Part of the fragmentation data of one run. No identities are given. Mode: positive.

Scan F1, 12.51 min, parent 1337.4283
(265.2546; 2) | (307.2621; 5) | (309.2778; 16) | (310.2831; 4) | (1334.4437; 2) | (1334.9520; 2) | (1335.4481; 4) | (1337.4276; 100)

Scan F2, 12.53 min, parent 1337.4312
(307.2637; 5) | (309.2809; 24) | (310.2799; 3) | (1334.4653; 2) | (1334.9404; 3) | (1335.4515; 3) | (1335.8876; 2) | (1337.4308; 100)

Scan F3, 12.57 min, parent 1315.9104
(307.2622; 6) | (309.2785; 22) | (310.2799; 6) | (1017.3270; 1) | (1311.9324; 2) | (1312.3958; 3) | (1312.9176; 4) | (1313.4569; 2) | (1313.9293; 4) | (1315.9178; 100)

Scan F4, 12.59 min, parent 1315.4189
(307.2638; 5) | (308.2734; 1) | (309.2789; 18) | (310.2814; 6) | (1017.7110; 1) | (1310.9299; 1) | (1311.9271; 1) | (1312.4407; 2) | (1312.9423; 2) | (1313.4381; 3) | (1315.4146; 100)

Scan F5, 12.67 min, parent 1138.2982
(307.2654; 5) | (309.2756; 5) | (1134.8108; 10) | (1135.2997; 9) | (1135.8033; 8) | (1136.3116; 7) | (1138.3021; 100)

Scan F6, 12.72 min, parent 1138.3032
(307.2628; 5) | (309.2740; 7) | (1134.7994; 13) | (1135.3087; 9) | (1135.8191; 14) | (1136.3044; 7) | (1138.3040; 100)

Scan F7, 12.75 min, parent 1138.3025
(307.2635; 7) | (309.2795; 7) | (1134.8064; 6) | (1135.3066; 13) | (1135.8099; 5) | (1136.3281; 5) | (1138.3029; 100)

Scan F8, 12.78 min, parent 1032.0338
(309.2802; 24) | (310.2810; 6) | (1030.2097; 6) | (1032.0380; 100)

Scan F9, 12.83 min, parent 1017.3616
(309.2787; 18) | (310.2818; 6) | (1014.7399; 6) | (1015.6801; 7) | (1015.7410; 5) | (1017.3586; 100)

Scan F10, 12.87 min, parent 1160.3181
(309.2781; 8) | (1157.3140; 12) | (1157.8236; 8) | (1158.3229; 3) | (1160.3171; 100)

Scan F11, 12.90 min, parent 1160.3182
(307.2645; 3) | (309.2770; 7) | (1156.8077; 5) | (1157.3264; 8) | (1158.3245; 3) | (1160.3147; 100)

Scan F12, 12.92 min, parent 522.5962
(381.3280; 5) | (522.5977; 100)

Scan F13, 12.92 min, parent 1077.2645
(309.2772; 8) | (1032.0459; 7) | (1073.7401; 8) | (1074.2375; 12) | (1075.2305; 8) | (1075.7333; 6) | (1077.2654; 100)

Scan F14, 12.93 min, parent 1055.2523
(309.2793; 13) | (1051.7128; 6) | (1052.7255; 9) | (1055.2505; 100)

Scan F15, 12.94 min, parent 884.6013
(883.7603; 5) | (884.2754; 50) | (884.6078; 100) | (884.7391; 6) | (884.9384; 59)

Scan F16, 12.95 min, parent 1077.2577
(309.2777; 10) | (1018.0267; 5) | (1074.2386; 11) | (1077.2667; 100)

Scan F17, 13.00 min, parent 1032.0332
(309.2783; 15) | (1009.0190; 5) | (1029.7134; 9) | (1032.0337; 100)

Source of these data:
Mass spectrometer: maXis
This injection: blank injection
Run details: extract: ethanol-water (19:1); method: C18 reverse phase, positive ESI, maXis Impact HD
Project: GFOP - Food - Italy - Italy plate2
